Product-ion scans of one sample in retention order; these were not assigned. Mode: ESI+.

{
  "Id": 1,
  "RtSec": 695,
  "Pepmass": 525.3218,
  "mass": [95.0526, 117.9562, 133.0688, 148.1223, 311.1126, 349.1876, 451.1973, 470.2758, 481.3690, 525.3232],
  "abundance": [1, 1, 1, 1, 1, 1, 1, 1, 1, 100]
}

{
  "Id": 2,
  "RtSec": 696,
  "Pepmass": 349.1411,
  "mass": [97.0988, 152.0008, 221.0838, 246.0666, 246.9564, 293.2042, 347.1541, 347.2398, 347.2912, 349.1438],
  "abundance": [9, 9, 12, 11, 10, 7, 16, 8, 10, 100]
}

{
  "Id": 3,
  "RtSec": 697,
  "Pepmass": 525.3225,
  "mass": [81.0709, 195.7973, 220.9044, 229.0900, 481.3570, 522.4014, 522.5891, 523.3163, 523.6043, 525.3234],
  "abundance": [6, 6, 7, 7, 7, 6, 12, 6, 6, 100]
}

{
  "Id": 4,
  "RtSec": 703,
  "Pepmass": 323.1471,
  "mass": [137.0998, 183.0794, 235.1332, 239.0709, 255.0659, 271.0982, 281.0788, 285.1174, 297.1126, 323.1452],
  "abundance": [15, 15, 14, 28, 19, 22, 48, 18, 21, 100]
}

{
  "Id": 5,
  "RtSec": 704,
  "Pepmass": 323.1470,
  "mass": [154.0164, 183.0844, 213.0567, 239.0683, 241.0479, 271.1107, 281.0828, 282.0868, 283.0891, 323.1467],
  "abundance": [13, 16, 30, 23, 29, 15, 61, 22, 13, 100]
}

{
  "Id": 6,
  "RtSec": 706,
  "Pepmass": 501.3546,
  "mass": [137.0581, 149.0209, 183.0696, 232.9742, 252.1756, 295.1524, 441.3430, 499.2551, 499.3963, 501.3550],
  "abundance": [8, 15, 6, 6, 11, 6, 6, 7, 10, 100]
}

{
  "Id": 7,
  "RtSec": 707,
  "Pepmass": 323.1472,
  "mass": [131.0577, 173.0608, 247.0968, 250.1566, 268.1259, 281.0812, 285.1107, 297.1186, 321.2067, 323.1440],
  "abundance": [10, 9, 11, 9, 10, 49, 14, 11, 14, 100]
}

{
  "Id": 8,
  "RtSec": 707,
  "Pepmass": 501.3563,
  "mass": [109.0211, 223.0918, 259.1063, 312.1470, 329.1538, 335.1879, 409.1778, 461.3291, 499.2539, 499.3954],
  "abundance": [31, 31, 46, 31, 32, 38, 33, 37, 100, 31]
}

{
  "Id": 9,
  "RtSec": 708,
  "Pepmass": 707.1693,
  "mass": [223.0665, 225.0434, 226.0424, 356.0789, 371.1046, 372.0963, 373.1007, 429.0911, 451.3451, 707.1708],
  "abundance": [3, 4, 3, 3, 4, 3, 3, 4, 2, 100]
}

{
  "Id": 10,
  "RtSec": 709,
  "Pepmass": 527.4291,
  "mass": [135.0817, 137.1337, 179.1030, 263.2360, 271.1215, 434.0872, 525.2301, 525.2869, 525.3969, 527.4296],
  "abundance": [4, 5, 7, 5, 4, 5, 8, 17, 4, 100]
}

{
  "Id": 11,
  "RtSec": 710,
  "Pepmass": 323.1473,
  "mass": [156.0021, 213.0530, 227.0347, 239.0690, 261.8973, 271.0928, 281.0876, 282.0771, 297.1112, 323.1488],
  "abundance": [8, 8, 8, 18, 10, 9, 31, 8, 9, 100]
}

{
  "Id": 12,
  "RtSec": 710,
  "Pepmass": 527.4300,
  "mass": [81.0697, 121.1035, 155.0724, 197.1159, 209.0763, 271.2059, 293.1819, 484.3386, 525.2758, 527.4307],
  "abundance": [9, 4, 4, 4, 5, 4, 4, 4, 4, 100]
}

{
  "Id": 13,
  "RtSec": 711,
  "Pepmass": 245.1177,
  "mass": [124.0849, 130.0730, 131.0502, 142.1213, 155.0643, 189.0571, 190.0557, 192.8717, 203.0732, 245.1145],
  "abundance": [14, 13, 25, 14, 17, 27, 23, 28, 14, 100]
}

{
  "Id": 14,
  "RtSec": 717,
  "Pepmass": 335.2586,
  "mass": [81.0724, 91.0587, 93.0700, 95.0885, 107.0852, 109.1010, 123.1193, 159.1163, 333.1493, 335.2635],
  "abundance": [12, 11, 8, 12, 10, 14, 16, 10, 10, 100]
}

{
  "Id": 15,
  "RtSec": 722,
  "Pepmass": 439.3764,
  "mass": [135.0784, 147.1198, 149.0945, 179.1111, 281.1347, 379.2196, 421.3365, 437.2144, 437.3339, 439.3775],
  "abundance": [10, 10, 9, 10, 10, 14, 9, 27, 10, 100]
}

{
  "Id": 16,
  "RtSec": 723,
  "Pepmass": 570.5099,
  "mass": [272.2602, 280.2620, 298.2716, 552.5030, 553.5044, 567.3958, 567.8946, 568.4006, 568.5615, 570.5149],
  "abundance": [26, 52, 34, 89, 36, 25, 37, 34, 19, 100]
}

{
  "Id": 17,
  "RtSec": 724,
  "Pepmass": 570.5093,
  "mass": [203.1008, 262.2498, 280.2624, 534.4904, 552.5013, 553.5013, 567.3973, 567.4356, 568.4024, 570.5137],
  "abundance": [20, 51, 34, 28, 87, 65, 57, 21, 20, 100]
}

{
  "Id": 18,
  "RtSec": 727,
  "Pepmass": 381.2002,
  "mass": [123.0409, 137.0581, 229.0869, 255.1204, 257.0799, 306.2144, 313.1433, 314.1461, 340.3588, 381.2056],
  "abundance": [13, 15, 12, 14, 14, 11, 100, 12, 17, 24]
}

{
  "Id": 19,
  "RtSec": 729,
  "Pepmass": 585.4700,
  "mass": [89.0588, 253.0980, 255.1556, 271.0943, 295.1528, 297.1812, 418.3761, 455.1969, 583.4638, 585.4681],
  "abundance": [7, 6, 8, 6, 6, 6, 5, 6, 6, 100]
}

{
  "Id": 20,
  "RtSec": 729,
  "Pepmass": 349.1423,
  "mass": [123.0414, 124.0129, 193.1607, 201.0591, 231.0941, 235.1066, 243.0625, 289.1806, 313.1167, 349.1449],
  "abundance": [13, 15, 14, 25, 13, 18, 24, 13, 16, 100]
}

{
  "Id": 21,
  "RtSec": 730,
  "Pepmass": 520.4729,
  "mass": [152.0558, 248.2427, 259.0923, 289.0624, 335.1785, 461.2559, 517.2753, 517.4616, 518.2037, 518.4273],
  "abundance": [41, 62, 100, 45, 53, 55, 81, 87, 49, 43]
}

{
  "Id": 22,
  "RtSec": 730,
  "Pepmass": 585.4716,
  "mass": [173.1317, 184.8880, 189.1643, 191.1368, 191.9679, 323.1481, 459.2559, 582.3006, 583.2018, 585.4733],
  "abundance": [7, 8, 6, 6, 6, 8, 6, 8, 6, 100]
}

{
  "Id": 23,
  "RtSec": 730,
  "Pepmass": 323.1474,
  "mass": [213.0538, 237.1082, 253.0894, 259.0998, 261.8959, 271.0931, 281.0786, 297.1073, 321.1328, 323.1500],
  "abundance": [11, 11, 14, 11, 14, 18, 51, 22, 11, 100]
}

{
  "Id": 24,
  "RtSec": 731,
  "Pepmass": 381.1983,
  "mass": [209.0827, 229.0490, 257.0802, 271.0934, 313.0807, 313.1440, 314.1458, 345.3109, 379.1764, 379.2169],
  "abundance": [16, 11, 18, 22, 8, 100, 8, 8, 9, 11]
}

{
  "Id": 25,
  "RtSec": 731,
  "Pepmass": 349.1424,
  "mass": [80.9483, 123.0425, 179.1387, 184.8870, 198.9908, 209.0785, 213.9919, 252.9926, 292.1639, 347.1296],
  "abundance": [63, 86, 68, 100, 71, 66, 81, 73, 97, 64]
}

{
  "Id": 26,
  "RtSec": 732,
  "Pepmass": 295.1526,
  "mass": [90.9746, 123.0428, 135.0361, 164.0785, 177.0932, 193.0892, 221.1150, 237.1087, 293.1783, 295.1522],
  "abundance": [14, 27, 14, 25, 25, 17, 30, 43, 16, 100]
}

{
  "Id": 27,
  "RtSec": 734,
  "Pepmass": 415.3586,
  "mass": [123.0423, 141.0492, 149.0950, 151.0752, 153.0541, 177.0914, 191.1079, 213.0533, 223.0935, 415.3556],
  "abundance": [7, 10, 8, 32, 100, 18, 20, 7, 10, 17]
}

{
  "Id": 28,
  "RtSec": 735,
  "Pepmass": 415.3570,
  "mass": [119.0841, 151.0780, 152.0803, 153.0555, 177.0936, 191.1074, 205.1218, 241.1012, 413.1808, 415.3618],
  "abundance": [11, 25, 8, 100, 16, 10, 7, 7, 9, 7]
}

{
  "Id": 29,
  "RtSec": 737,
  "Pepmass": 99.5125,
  "mass": [78.9983, 79.9959, 83.9961, 88.0023, 89.0025, 97.0094, 98.0083],
  "abundance": [7, 14, 22, 48, 23, 100, 22]
}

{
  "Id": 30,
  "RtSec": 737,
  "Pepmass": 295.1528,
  "mass": [81.0717, 90.9761, 137.0570, 165.9805, 180.0739, 237.1144, 238.1174, 293.1638, 293.2160, 295.1512],
  "abundance": [14, 24, 14, 13, 12, 29, 16, 18, 12, 100]
}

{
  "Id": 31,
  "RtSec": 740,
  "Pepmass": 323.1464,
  "mass": [140.0739, 213.0560, 255.0687, 271.0914, 281.0724, 294.0795, 297.1201, 299.0821, 321.1341, 323.1493],
  "abundance": [12, 12, 17, 23, 25, 16, 26, 13, 21, 100]
}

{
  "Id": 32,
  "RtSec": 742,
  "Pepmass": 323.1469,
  "mass": [213.0531, 221.0733, 239.0705, 243.8841, 271.0952, 281.0804, 294.0719, 297.1124, 321.1342, 323.1444],
  "abundance": [14, 8, 26, 10, 19, 52, 8, 17, 14, 100]
}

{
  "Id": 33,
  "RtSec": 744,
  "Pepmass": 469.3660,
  "mass": [123.0410, 163.0778, 181.0815, 197.0774, 209.0845, 221.1149, 224.0908, 466.3718, 467.2220, 469.3662],
  "abundance": [13, 5, 5, 6, 5, 5, 5, 14, 7, 100]
}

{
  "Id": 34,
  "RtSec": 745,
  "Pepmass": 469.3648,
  "mass": [165.0536, 179.0632, 183.0668, 193.0847, 239.0979, 293.1781, 335.1499, 467.2169, 467.2580, 469.3653],
  "abundance": [17, 23, 14, 18, 14, 16, 14, 21, 23, 100]
}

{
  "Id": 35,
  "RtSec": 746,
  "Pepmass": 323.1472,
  "mass": [193.0788, 217.0524, 239.0693, 241.0522, 255.0577, 271.1003, 281.0774, 297.1129, 321.1683, 323.1463],
  "abundance": [10, 15, 10, 16, 12, 20, 14, 11, 12, 100]
}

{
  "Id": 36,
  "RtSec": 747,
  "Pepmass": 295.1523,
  "mass": [123.0421, 158.9636, 163.0734, 179.1405, 198.0706, 236.1297, 237.1093, 276.0221, 276.1335, 295.1487],
  "abundance": [22, 14, 9, 9, 9, 9, 28, 9, 10, 100]
}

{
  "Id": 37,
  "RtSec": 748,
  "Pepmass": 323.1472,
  "mass": [121.0982, 183.0815, 203.0317, 241.0459, 255.0655, 262.1253, 265.1031, 281.0798, 297.1121, 323.1488],
  "abundance": [13, 15, 12, 21, 13, 12, 13, 79, 33, 100]
}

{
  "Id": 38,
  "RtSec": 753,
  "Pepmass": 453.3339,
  "mass": [124.0452, 153.0515, 187.0364, 188.0401, 189.0454, 193.0831, 209.0785, 451.1926, 451.2594, 453.3312],
  "abundance": [9, 9, 45, 14, 8, 9, 15, 11, 16, 100]
}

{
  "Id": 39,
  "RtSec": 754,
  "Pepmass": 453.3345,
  "mass": [177.0826, 187.0370, 188.0378, 193.0853, 198.0164, 209.0759, 237.1155, 411.1041, 451.2280, 453.3343],
  "abundance": [4, 73, 4, 5, 4, 5, 4, 4, 5, 100]
}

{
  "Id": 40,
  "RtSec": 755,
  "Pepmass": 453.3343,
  "mass": [187.0368, 188.0402, 205.0462, 453.3342],
  "abundance": [58, 6, 3, 100]
}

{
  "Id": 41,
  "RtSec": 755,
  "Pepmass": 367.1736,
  "mass": [109.1039, 137.0581, 181.0818, 223.0962, 237.1079, 295.1124, 331.7279, 365.1591, 365.1943, 367.1760],
  "abundance": [39, 45, 34, 34, 55, 32, 31, 52, 51, 100]
}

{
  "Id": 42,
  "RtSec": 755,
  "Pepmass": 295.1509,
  "mass": [115.9612, 123.0417, 177.0888, 195.1004, 210.2251, 235.1460, 237.1115, 293.1354, 293.1717, 295.1495],
  "abundance": [12, 29, 22, 18, 14, 13, 54, 42, 22, 100]
}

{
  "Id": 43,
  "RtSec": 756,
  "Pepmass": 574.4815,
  "mass": [137.0536, 152.0387, 186.0860, 255.1236, 296.2596, 310.3108, 571.2673, 572.3096, 572.4578, 574.4774],
  "abundance": [7, 8, 7, 7, 8, 8, 13, 9, 8, 100]
}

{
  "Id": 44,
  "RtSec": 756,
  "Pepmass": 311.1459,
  "mass": [83.0846, 97.1031, 123.0409, 133.0887, 181.0844, 257.0798, 309.1358, 309.1725, 309.2039, 311.1418],
  "abundance": [35, 34, 35, 26, 41, 34, 66, 39, 29, 100]
}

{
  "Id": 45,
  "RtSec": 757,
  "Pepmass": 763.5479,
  "mass": [147.0415, 179.0013, 318.1799, 320.3334, 337.1644, 337.2655, 746.5400, 761.3606, 761.5893, 763.5493],
  "abundance": [22, 5, 22, 5, 4, 4, 4, 4, 6, 100]
}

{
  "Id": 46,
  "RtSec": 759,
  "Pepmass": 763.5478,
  "mass": [179.0007, 188.0988, 196.9768, 265.2706, 278.2124, 318.1873, 760.4985, 761.4369, 761.5973, 763.5425],
  "abundance": [20, 13, 18, 18, 13, 13, 22, 26, 20, 100]
}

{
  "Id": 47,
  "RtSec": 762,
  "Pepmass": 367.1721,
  "mass": [123.0408, 137.0551, 164.0799, 183.0682, 193.0821, 195.0988, 209.0779, 237.1072, 365.1548, 365.1930],
  "abundance": [33, 36, 26, 27, 29, 29, 23, 28, 100, 53]
}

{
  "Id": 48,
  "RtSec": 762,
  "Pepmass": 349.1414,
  "mass": [179.0685, 263.1350, 277.1392, 291.1233, 292.1522, 293.1414, 297.2398, 347.1647, 347.2851, 349.1438],
  "abundance": [4, 5, 3, 3, 6, 4, 4, 8, 3, 100]
}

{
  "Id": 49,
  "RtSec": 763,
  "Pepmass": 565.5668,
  "mass": [281.2966, 282.2797, 283.2737, 284.3012, 299.3081, 309.3269, 310.3135, 311.3146, 312.3275, 565.5626],
  "abundance": [16, 100, 13, 25, 18, 28, 85, 42, 13, 99]
}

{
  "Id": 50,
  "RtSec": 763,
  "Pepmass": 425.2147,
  "mass": [123.0426, 137.0573, 165.0945, 195.0993, 203.1024, 237.1110, 251.1225, 295.1447, 423.2032, 425.2092],
  "abundance": [38, 27, 68, 21, 21, 31, 23, 22, 86, 100]
}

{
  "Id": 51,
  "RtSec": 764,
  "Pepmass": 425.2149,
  "mass": [137.0553, 159.1166, 165.0928, 177.0571, 181.0816, 237.1131, 351.1708, 367.1929, 423.2008, 425.2140],
  "abundance": [28, 21, 70, 19, 43, 19, 28, 23, 61, 100]
}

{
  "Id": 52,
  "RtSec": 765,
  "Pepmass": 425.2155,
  "mass": [123.0388, 125.0247, 165.0909, 180.0805, 191.1043, 237.1075, 267.1185, 423.2007, 423.2687, 425.2093],
  "abundance": [66, 35, 61, 39, 84, 46, 37, 100, 36, 82]
}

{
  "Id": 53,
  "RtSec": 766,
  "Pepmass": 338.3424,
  "mass": [81.0693, 85.0644, 111.1171, 121.0991, 128.1079, 177.0881, 223.0942, 321.3199, 336.2226, 338.3452],
  "abundance": [18, 17, 15, 15, 16, 15, 15, 18, 27, 100]
}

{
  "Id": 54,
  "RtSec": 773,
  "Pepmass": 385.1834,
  "mass": [121.0612, 123.0412, 137.0536, 181.0784, 255.1181, 288.0626, 331.0773, 383.1663, 383.2107, 385.1848],
  "abundance": [17, 22, 28, 16, 18, 15, 21, 28, 20, 100]
}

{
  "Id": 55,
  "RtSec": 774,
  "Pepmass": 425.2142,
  "mass": [123.0437, 165.0865, 191.1041, 197.0817, 209.0811, 219.0950, 277.1419, 423.1300, 423.1998, 425.2090],
  "abundance": [57, 54, 29, 28, 41, 28, 33, 35, 51, 100]
}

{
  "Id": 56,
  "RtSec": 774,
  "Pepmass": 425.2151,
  "mass": [123.0390, 178.0907, 195.1044, 197.0769, 225.0819, 237.1116, 295.1505, 423.1927, 423.2329, 425.2195],
  "abundance": [22, 19, 18, 19, 17, 35, 27, 62, 25, 100]
}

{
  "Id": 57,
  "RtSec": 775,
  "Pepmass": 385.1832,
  "mass": [121.0627, 123.0425, 137.0578, 183.0640, 197.0768, 253.1454, 255.1254, 311.1449, 383.1686, 383.1988],
  "abundance": [32, 53, 44, 34, 51, 33, 45, 40, 100, 59]
}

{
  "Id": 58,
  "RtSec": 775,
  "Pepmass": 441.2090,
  "mass": [123.0412, 124.0425, 177.0811, 181.0818, 209.0788, 251.1288, 383.1270, 399.9960, 439.2277, 441.2084],
  "abundance": [39, 51, 39, 61, 43, 38, 32, 39, 100, 83]
}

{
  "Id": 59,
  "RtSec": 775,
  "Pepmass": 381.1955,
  "mass": [123.0417, 235.1349, 257.0801, 271.0988, 313.1393, 314.1567, 323.1421, 379.1718, 379.2118, 381.1919],
  "abundance": [22, 22, 24, 18, 84, 17, 17, 41, 19, 100]
}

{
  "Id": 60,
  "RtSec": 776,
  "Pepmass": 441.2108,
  "mass": [113.1049, 123.0496, 223.0939, 235.1220, 237.1109, 371.1544, 426.7831, 439.1967, 439.2378, 441.2128],
  "abundance": [15, 15, 21, 16, 35, 17, 17, 25, 60, 100]
}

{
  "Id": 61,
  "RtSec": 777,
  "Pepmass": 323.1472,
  "mass": [137.0934, 239.0703, 255.0700, 281.0776, 282.0930, 299.0902, 321.1622, 321.2019, 321.2551, 323.1492],
  "abundance": [6, 6, 17, 43, 11, 13, 17, 6, 8, 100]
}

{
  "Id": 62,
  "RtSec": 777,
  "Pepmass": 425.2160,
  "mass": [123.0405, 137.0580, 138.0645, 181.0793, 187.1182, 205.0786, 235.1321, 237.1088, 295.1529, 423.2035],
  "abundance": [52, 36, 35, 46, 52, 48, 41, 100, 56, 68]
}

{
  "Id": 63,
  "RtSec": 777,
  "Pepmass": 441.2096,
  "mass": [111.1178, 123.0416, 175.1058, 179.0654, 181.0808, 221.1172, 267.1206, 439.1882, 439.2250, 441.2144],
  "abundance": [19, 31, 19, 16, 46, 22, 17, 49, 69, 100]
}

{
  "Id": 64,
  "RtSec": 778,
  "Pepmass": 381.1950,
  "mass": [123.0369, 195.0962, 209.0773, 251.1301, 255.0946, 257.0810, 313.1447, 314.1483, 379.1703, 379.2082],
  "abundance": [41, 24, 76, 22, 21, 37, 100, 19, 47, 58]
}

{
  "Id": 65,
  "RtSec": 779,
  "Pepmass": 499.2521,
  "mass": [123.0426, 125.0194, 164.0800, 181.0958, 197.0724, 237.1110, 496.2281, 497.2353, 497.2740, 499.2467],
  "abundance": [40, 27, 29, 37, 31, 54, 30, 88, 100, 71]
}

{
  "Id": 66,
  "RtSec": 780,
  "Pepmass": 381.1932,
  "mass": [123.0419, 149.0577, 183.0544, 209.0788, 257.0828, 273.1479, 313.1431, 314.1477, 379.1932, 381.1913],
  "abundance": [43, 18, 20, 40, 18, 17, 61, 29, 29, 100]
}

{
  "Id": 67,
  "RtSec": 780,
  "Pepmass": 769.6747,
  "mass": [164.9843, 170.9817, 179.0011, 180.9819, 194.9982, 197.0128, 213.0067, 229.0003, 767.4614, 769.6750],
  "abundance": [46, 19, 55, 16, 38, 28, 26, 26, 59, 100]
}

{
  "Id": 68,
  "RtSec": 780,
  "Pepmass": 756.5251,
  "mass": [83.0841, 123.0394, 193.0782, 313.2614, 432.8300, 628.5294, 630.4324, 695.4733, 753.3850, 756.5253],
  "abundance": [12, 16, 11, 9, 10, 9, 11, 9, 15, 100]
}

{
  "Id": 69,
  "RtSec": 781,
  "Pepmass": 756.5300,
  "mass": [157.1027, 184.1248, 223.0952, 273.6955, 279.1180, 313.2655, 339.2883, 753.4214, 754.7208, 756.5303],
  "abundance": [13, 9, 11, 10, 11, 13, 11, 12, 10, 100]
}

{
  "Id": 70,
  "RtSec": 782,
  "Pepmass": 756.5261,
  "mass": [117.0899, 303.2196, 381.1848, 389.2493, 447.3141, 613.4577, 719.3367, 752.7413, 754.7276, 756.5244],
  "abundance": [8, 7, 6, 6, 6, 7, 6, 6, 12, 100]
}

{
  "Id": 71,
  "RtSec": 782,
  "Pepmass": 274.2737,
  "mass": [172.0723, 188.0759, 202.0881, 203.1003, 224.1010, 226.0820, 228.2364, 256.1345, 257.1346, 274.2771],
  "abundance": [17, 13, 22, 12, 10, 9, 8, 13, 8, 100]
}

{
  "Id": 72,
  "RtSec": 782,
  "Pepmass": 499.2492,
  "mass": [123.0388, 137.0567, 193.0830, 207.0915, 211.2045, 237.1143, 253.1103, 497.2191, 497.2692, 499.2546],
  "abundance": [27, 20, 19, 21, 17, 19, 21, 27, 39, 100]
}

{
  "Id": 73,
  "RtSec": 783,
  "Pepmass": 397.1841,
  "mass": [123.0415, 127.0590, 137.0571, 335.1464, 335.2250, 356.1035, 379.3136, 395.1717, 395.2278, 397.1817],
  "abundance": [34, 16, 21, 28, 24, 14, 20, 14, 27, 100]
}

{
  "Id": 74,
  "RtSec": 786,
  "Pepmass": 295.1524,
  "mass": [85.0466, 123.0414, 195.0990, 210.0983, 221.0598, 223.0973, 236.1449, 237.1116, 293.1724, 295.1497],
  "abundance": [11, 19, 12, 8, 8, 11, 9, 20, 11, 100]
}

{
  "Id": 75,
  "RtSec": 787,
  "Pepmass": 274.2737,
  "mass": [142.0750, 172.0772, 199.1066, 202.0824, 226.0857, 256.1284, 256.2708, 257.0397, 257.0730, 274.2771],
  "abundance": [9, 10, 9, 12, 7, 14, 6, 5, 6, 100]
}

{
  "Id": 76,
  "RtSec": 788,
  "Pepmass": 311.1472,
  "mass": [81.0283, 99.1161, 123.0445, 123.0821, 125.0202, 137.0571, 150.9653, 309.1314, 309.1850, 311.1440],
  "abundance": [14, 12, 21, 16, 20, 42, 14, 32, 21, 100]
}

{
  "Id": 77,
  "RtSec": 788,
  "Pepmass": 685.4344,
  "mass": [243.0629, 331.2607, 381.1855, 597.9435, 682.5085, 682.6635, 683.3668, 683.4891, 683.6643, 685.4405],
  "abundance": [11, 11, 10, 10, 10, 15, 13, 18, 12, 100]
}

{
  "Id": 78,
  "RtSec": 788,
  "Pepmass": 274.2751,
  "mass": [106.0875, 144.0809, 172.0810, 184.0757, 190.0869, 252.7571, 256.1420, 256.2621, 257.1317, 274.2769],
  "abundance": [4, 5, 6, 4, 4, 4, 7, 4, 7, 100]
}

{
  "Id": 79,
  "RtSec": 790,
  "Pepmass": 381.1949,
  "mass": [123.0445, 181.0829, 193.0839, 209.0801, 257.0842, 259.0937, 313.1463, 323.1460, 379.1658, 381.1893],
  "abundance": [17, 16, 20, 26, 42, 16, 87, 15, 20, 100]
}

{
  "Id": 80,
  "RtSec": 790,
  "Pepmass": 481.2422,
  "mass": [115.1106, 123.0431, 123.0781, 178.1008, 193.0856, 237.1071, 263.0917, 294.9843, 479.2257, 481.2422],
  "abundance": [31, 33, 34, 24, 27, 25, 26, 24, 47, 100]
}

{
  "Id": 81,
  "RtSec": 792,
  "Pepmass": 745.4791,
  "mass": [83.0849, 148.9998, 592.3773, 619.4637, 620.4620, 621.4852, 742.6680, 743.4103, 743.5604, 745.4815],
  "abundance": [6, 48, 5, 7, 6, 9, 5, 7, 7, 100]
}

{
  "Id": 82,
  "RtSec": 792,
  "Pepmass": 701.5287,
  "mass": [117.0924, 292.3047, 575.4974, 576.5010, 576.5309, 683.5256, 684.5333, 699.3428, 699.5427, 701.5352],
  "abundance": [9, 9, 33, 9, 12, 32, 17, 11, 9, 100]
}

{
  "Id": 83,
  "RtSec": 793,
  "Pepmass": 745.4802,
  "mass": [81.0705, 138.0648, 148.9973, 301.2077, 599.4982, 619.4692, 742.6555, 743.4352, 743.5998, 745.4832],
  "abundance": [7, 8, 41, 8, 8, 27, 7, 9, 7, 100]
}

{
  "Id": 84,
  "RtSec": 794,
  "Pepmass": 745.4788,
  "mass": [81.0707, 121.1023, 148.9965, 223.0948, 619.4749, 621.4918, 743.3843, 743.4367, 743.5583, 745.4772],
  "abundance": [12, 11, 37, 8, 14, 16, 12, 11, 8, 100]
}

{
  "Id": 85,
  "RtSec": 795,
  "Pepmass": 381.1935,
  "mass": [123.0408, 137.0612, 251.1212, 257.0828, 271.0906, 281.1448, 313.1437, 379.1726, 379.2189, 381.1942],
  "abundance": [30, 16, 21, 30, 22, 30, 100, 46, 19, 62]
}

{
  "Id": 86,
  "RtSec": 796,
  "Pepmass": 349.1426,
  "mass": [133.0846, 159.1188, 181.0862, 221.0119, 222.0811, 289.1451, 293.1450, 347.1472, 347.2501, 349.1423],
  "abundance": [5, 6, 6, 6, 6, 10, 8, 7, 8, 100]
}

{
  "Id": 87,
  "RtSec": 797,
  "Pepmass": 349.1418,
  "mass": [90.9742, 159.1209, 180.1438, 290.1460, 291.1223, 291.1602, 347.1645, 347.2196, 347.2667, 349.1441],
  "abundance": [6, 7, 8, 8, 11, 8, 7, 8, 11, 100]
}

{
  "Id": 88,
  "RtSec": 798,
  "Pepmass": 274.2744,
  "mass": [106.0856, 148.0856, 202.0867, 209.0774, 210.1174, 211.0969, 226.0954, 252.9183, 257.2688, 274.2763],
  "abundance": [5, 6, 13, 7, 5, 6, 5, 5, 6, 100]
}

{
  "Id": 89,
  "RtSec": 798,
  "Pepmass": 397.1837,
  "mass": [123.0433, 179.1028, 197.0816, 202.0831, 211.0972, 237.1128, 335.1838, 395.0995, 395.1567, 395.2044],
  "abundance": [52, 36, 31, 34, 62, 58, 38, 32, 32, 100]
}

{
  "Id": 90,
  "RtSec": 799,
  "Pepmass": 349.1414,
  "mass": [107.0902, 123.0429, 175.1462, 211.0951, 219.0636, 233.1174, 293.1357, 334.1217, 347.1946, 347.2270],
  "abundance": [41, 62, 47, 46, 49, 46, 71, 59, 47, 100]
}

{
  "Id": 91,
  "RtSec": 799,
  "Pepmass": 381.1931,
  "mass": [123.0402, 181.0839, 209.0773, 221.1161, 237.1103, 313.1433, 314.1480, 379.1709, 379.2483, 381.1940],
  "abundance": [28, 20, 33, 15, 16, 100, 22, 20, 20, 66]
}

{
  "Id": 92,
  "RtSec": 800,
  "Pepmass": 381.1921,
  "mass": [123.0435, 209.0801, 257.0875, 259.0965, 307.1576, 313.1410, 314.1449, 379.1761, 379.2098, 381.1883],
  "abundance": [22, 11, 11, 20, 14, 77, 17, 43, 28, 100]
}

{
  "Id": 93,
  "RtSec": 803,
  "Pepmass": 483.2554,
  "mass": [123.0417, 193.0807, 207.0622, 223.0959, 237.1138, 311.1505, 480.2630, 481.1671, 481.2397, 483.2498],
  "abundance": [63, 32, 24, 21, 63, 26, 23, 26, 100, 80]
}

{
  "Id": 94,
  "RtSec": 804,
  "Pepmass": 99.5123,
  "mass": [78.9949, 88.0042, 89.0009, 97.0102, 98.0049],
  "abundance": [11, 34, 16, 100, 25]
}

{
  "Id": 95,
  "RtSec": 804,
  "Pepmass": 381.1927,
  "mass": [123.0409, 215.0682, 227.0772, 257.0774, 258.0836, 271.0988, 313.1444, 379.1796, 379.2041, 381.1874],
  "abundance": [34, 15, 15, 28, 19, 26, 100, 22, 20, 63]
}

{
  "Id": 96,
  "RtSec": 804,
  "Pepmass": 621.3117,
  "mass": [95.0848, 123.0386, 460.2178, 461.2297, 477.9802, 561.2767, 617.9407, 618.4451, 619.4408, 621.3070],
  "abundance": [10, 11, 13, 16, 12, 16, 31, 14, 19, 100]
}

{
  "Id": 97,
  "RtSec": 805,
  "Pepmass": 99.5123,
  "mass": [88.0050, 89.0038, 97.0101, 99.5113],
  "abundance": [71, 32, 100, 45]
}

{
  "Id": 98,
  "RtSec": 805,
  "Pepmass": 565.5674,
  "mass": [123.0425, 282.2773, 283.2577, 309.3268, 310.3128, 311.3051, 312.3280, 339.1416, 563.3278, 565.5714],
  "abundance": [24, 91, 26, 43, 100, 66, 38, 27, 30, 68]
}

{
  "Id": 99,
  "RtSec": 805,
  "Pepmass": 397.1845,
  "mass": [97.1021, 137.0596, 163.0634, 209.0782, 223.0910, 237.1117, 379.3235, 395.1682, 395.2146, 397.1878],
  "abundance": [46, 51, 27, 40, 41, 30, 32, 54, 54, 100]
}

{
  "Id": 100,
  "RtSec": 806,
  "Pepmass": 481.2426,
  "mass": [123.0435, 195.1052, 209.0835, 237.1099, 253.1634, 279.1193, 351.1830, 479.2665, 479.3398, 481.2364],
  "abundance": [44, 41, 55, 82, 37, 45, 53, 100, 40, 92]
}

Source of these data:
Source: Citrus sinensis
Instrument: maXis 4G
Preparation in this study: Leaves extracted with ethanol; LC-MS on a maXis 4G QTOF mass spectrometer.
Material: leaf
Method: maXis 4G LC-MS
Extract: ethanol
Title: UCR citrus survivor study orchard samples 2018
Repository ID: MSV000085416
